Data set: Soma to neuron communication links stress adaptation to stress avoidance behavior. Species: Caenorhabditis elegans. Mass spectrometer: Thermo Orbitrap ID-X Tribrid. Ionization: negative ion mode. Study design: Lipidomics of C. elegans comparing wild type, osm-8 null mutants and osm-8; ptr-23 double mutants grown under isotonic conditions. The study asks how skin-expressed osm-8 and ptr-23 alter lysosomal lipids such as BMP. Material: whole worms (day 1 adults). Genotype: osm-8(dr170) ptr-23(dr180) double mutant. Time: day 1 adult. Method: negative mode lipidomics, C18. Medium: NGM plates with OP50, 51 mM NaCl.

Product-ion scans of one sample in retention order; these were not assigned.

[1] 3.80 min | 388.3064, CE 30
59.014; I=100
87.009; I=7
57.035; I=6
369.357; I=4

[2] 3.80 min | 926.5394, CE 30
279.233; I=100
281.249; I=46
152.996; I=25
280.236; I=17
125.085; I=16

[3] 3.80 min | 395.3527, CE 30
395.355; I=100
179.213; I=12

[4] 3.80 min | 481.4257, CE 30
59.014; I=100
323.685; I=71
62.062; I=61

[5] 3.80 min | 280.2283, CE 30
280.231; I=100
118.613; I=14
52.734; I=14
56.941; I=14
66.491; I=13
51.246; I=13
96.045; I=13
136.354; I=13
140.217; I=13
64.164; I=12

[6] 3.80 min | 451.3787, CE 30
451.382; I=100
291.091; I=15
59.014; I=13
138.030; I=10
407.357; I=9
245.760; I=8
322.765; I=8
274.311; I=6

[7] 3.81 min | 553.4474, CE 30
553.454; I=100
59.014; I=41
87.009; I=28
349.797; I=22
381.334; I=21

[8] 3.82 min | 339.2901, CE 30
339.291; I=100
59.014; I=2

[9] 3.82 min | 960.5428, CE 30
281.250; I=100
122.985; I=29
319.942; I=24
239.440; I=22

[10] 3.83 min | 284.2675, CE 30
284.267; I=100
59.014; I=10
77.037; I=8
89.965; I=7

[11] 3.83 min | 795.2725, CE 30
281.249; I=100
677.385; I=68
295.259; I=60
720.433; I=57
721.459; I=52
87.053; I=45

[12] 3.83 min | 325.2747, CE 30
325.277; I=100
54.069; I=10
215.966; I=10

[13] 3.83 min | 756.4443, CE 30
281.250; I=100
149.097; I=85
95.050; I=76
193.085; I=58
267.234; I=48
266.320; I=44
412.206; I=40
96.911; I=35

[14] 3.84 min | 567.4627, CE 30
567.466; I=100
160.810; I=15
176.892; I=14
77.070; I=14
379.162; I=14
272.742; I=14

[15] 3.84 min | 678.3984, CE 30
101.025; I=100
115.040; I=66
295.265; I=39
109.066; I=38
520.342; I=32
281.249; I=32
335.364; I=30
200.995; I=28
393.432; I=28
187.978; I=26

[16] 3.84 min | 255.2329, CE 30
255.233; I=100
255.200; I=5
255.161; I=1
255.303; I=1
255.287; I=1

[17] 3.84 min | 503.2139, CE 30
503.213; I=100
59.014; I=20
55.913; I=7
185.278; I=6
132.330; I=6
158.335; I=6
54.397; I=6
465.583; I=6
67.464; I=5
97.710; I=5
137.398; I=5

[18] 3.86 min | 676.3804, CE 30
141.017; I=100
281.252; I=39
106.288; I=31
118.494; I=31
255.227; I=29

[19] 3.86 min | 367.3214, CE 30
323.260; I=100
158.086; I=82
77.974; I=80
63.995; I=73
166.832; I=72

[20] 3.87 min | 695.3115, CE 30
695.309; I=100
87.009; I=19
92.902; I=13
121.970; I=12
147.131; I=11
610.491; I=11
413.344; I=10
185.084; I=10
158.975; I=10
175.203; I=9

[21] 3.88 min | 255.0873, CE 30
255.233; I=100
255.200; I=5
255.163; I=1

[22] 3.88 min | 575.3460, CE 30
283.264; I=100
575.347; I=14
353.036; I=12
284.976; I=11
152.996; I=10
114.056; I=9
78.959; I=5
419.255; I=5
134.986; I=4

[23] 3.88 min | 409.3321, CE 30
409.329; I=100
323.978; I=12
282.046; I=12
99.089; I=11
201.020; I=11
51.059; I=10

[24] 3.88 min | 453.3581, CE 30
453.351; I=100
59.014; I=32
104.278; I=21
57.035; I=21
94.194; I=19
90.856; I=18
95.192; I=18

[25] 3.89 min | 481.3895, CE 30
59.014; I=100
96.862; I=75
240.033; I=68

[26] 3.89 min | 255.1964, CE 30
255.233; I=100
255.200; I=5
255.303; I=1
255.125; I=1
255.163; I=1

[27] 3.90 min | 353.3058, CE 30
353.309; I=100
112.897; I=7
173.815; I=6
59.014; I=6
256.835; I=6

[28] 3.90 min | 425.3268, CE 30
59.014; I=100
295.144; I=57

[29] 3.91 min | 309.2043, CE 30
227.201; I=100
309.206; I=20
59.014; I=19
61.953; I=11

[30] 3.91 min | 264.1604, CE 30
264.161; I=100
69.822; I=22

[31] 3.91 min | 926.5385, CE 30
279.233; I=100
153.599; I=17
356.302; I=15
111.813; I=14

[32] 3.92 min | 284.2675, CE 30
284.267; I=100
87.009; I=10
59.014; I=9
78.954; I=8

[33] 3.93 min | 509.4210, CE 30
493.139; I=100
425.077; I=48
509.423; I=45
494.142; I=27
293.069; I=15
426.078; I=8
491.409; I=3
221.027; I=3
61.988; I=3

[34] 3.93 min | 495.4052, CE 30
495.402; I=100
59.014; I=20
453.518; I=13
81.887; I=12

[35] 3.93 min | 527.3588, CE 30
199.171; I=100
495.119; I=30
113.061; I=17
168.834; I=15
262.980; I=14
256.999; I=14

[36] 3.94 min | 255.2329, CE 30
255.233; I=100
255.200; I=5
255.162; I=1
255.303; I=1
255.287; I=1

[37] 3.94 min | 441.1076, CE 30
425.079; I=100
59.014; I=52
225.009; I=13
357.018; I=12
161.014; I=11
90.987; I=10

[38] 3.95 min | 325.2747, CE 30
325.279; I=100
59.014; I=24
81.449; I=16
265.623; I=15
114.461; I=15
95.823; I=15
58.247; I=13

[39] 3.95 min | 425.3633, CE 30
180.654; I=100
201.754; I=97
169.547; I=96
66.554; I=93
390.228; I=93
58.080; I=91
55.310; I=88
58.704; I=85

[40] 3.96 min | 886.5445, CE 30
277.218; I=100
281.249; I=75
812.508; I=72
279.233; I=62
295.265; I=49
537.308; I=48
120.936; I=47
133.103; I=45

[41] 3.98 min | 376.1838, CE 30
360.155; I=100
292.092; I=66
291.092; I=18
359.155; I=5
376.186; I=4
360.213; I=3
361.153; I=2
59.014; I=2
51.051; I=2
363.142; I=2
242.793; I=2
68.084; I=2
236.157; I=2
95.953; I=2
50.906; I=2
360.113; I=1

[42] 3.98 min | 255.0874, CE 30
255.233; I=100
255.200; I=4
254.220; I=4
255.304; I=1
255.162; I=1

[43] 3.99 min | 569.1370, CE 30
569.137; I=100
353.037; I=39
421.100; I=11
210.042; I=11

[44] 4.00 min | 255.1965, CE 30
255.233; I=100
255.200; I=4
255.163; I=1

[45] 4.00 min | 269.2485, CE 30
269.249; I=100
235.195; I=7

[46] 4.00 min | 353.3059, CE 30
353.311; I=100
66.024; I=15
59.013; I=13
226.890; I=12
66.019; I=12

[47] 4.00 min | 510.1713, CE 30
494.140; I=100
426.080; I=41
510.175; I=21
284.270; I=16
419.475; I=15
376.346; I=14
311.868; I=14
495.143; I=13
227.917; I=12

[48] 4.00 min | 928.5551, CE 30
281.249; I=100
854.520; I=23
168.045; I=18
279.233; I=15
152.997; I=13
224.070; I=11
127.040; I=10
625.557; I=10
305.251; I=10
506.328; I=9
178.951; I=8
116.029; I=8

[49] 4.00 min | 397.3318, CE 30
168.060; I=100
269.872; I=94
87.009; I=90

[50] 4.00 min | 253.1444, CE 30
209.155; I=100

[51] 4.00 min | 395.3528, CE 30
107.658; I=100
127.311; I=99
129.283; I=92
204.012; I=89
55.126; I=85
63.497; I=83
65.826; I=81
60.601; I=79
57.253; I=78

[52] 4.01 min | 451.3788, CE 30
451.382; I=100
59.014; I=34
219.052; I=28
61.988; I=12
391.184; I=8
106.982; I=8
276.980; I=8

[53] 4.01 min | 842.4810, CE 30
842.490; I=100
281.250; I=86
283.265; I=75
267.234; I=51
239.256; I=26
105.134; I=25
158.119; I=24

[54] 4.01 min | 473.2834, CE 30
473.282; I=100
59.014; I=30
110.138; I=6
95.016; I=6
87.009; I=5

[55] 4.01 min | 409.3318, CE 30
409.329; I=100
380.018; I=34
290.925; I=29
206.174; I=29

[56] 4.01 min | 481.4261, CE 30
284.269; I=100
59.014; I=61
283.265; I=49
73.030; I=36
117.051; I=31
145.051; I=30
137.970; I=29
93.876; I=29
60.886; I=28

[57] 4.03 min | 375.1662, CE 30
359.154; I=100
291.091; I=82
59.014; I=3
159.084; I=2
360.154; I=1

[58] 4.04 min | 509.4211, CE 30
509.423; I=100
493.139; I=17
491.411; I=10
425.076; I=10
61.988; I=7

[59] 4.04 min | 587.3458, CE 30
569.136; I=100
393.240; I=52
359.155; I=47
241.819; I=44
62.000; I=40
395.781; I=39
155.069; I=39

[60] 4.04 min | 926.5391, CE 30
279.234; I=100
111.045; I=26
282.303; I=23
313.822; I=23
106.146; I=22

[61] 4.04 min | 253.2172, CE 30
253.217; I=100
209.155; I=2

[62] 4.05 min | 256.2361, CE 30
256.236; I=100
153.091; I=2
87.008; I=2

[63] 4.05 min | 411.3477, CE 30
411.351; I=100
59.014; I=15
189.958; I=9
378.183; I=8

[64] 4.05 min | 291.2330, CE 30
291.233; I=100
59.014; I=8

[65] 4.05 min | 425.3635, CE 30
407.356; I=100
161.926; I=69
311.971; I=68
342.771; I=56

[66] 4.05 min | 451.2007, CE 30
196.038; I=100
59.014; I=86
160.871; I=47
140.958; I=44
109.008; I=44

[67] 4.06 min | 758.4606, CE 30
295.267; I=100
181.088; I=88
684.426; I=71
758.460; I=53
83.051; I=49
137.097; I=40
188.797; I=31

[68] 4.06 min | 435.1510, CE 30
435.152; I=100
59.014; I=9
255.234; I=8
419.124; I=6
359.155; I=5

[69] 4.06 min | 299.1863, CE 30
299.190; I=100
59.014; I=85
217.003; I=69
87.009; I=66
64.096; I=33

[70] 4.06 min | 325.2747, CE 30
325.277; I=100
154.064; I=17
304.778; I=17
59.014; I=17
103.978; I=15

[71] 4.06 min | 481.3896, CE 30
284.268; I=100
283.264; I=42
196.037; I=18
59.014; I=17
409.308; I=15
152.118; I=12
89.961; I=11

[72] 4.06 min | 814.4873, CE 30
814.490; I=100
269.251; I=79
540.208; I=23
118.865; I=23
384.083; I=20

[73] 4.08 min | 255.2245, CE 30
255.233; I=100
255.200; I=4
255.162; I=1

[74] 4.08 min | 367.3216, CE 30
79.861; I=100
93.594; I=92
256.470; I=86
50.834; I=85
62.454; I=84
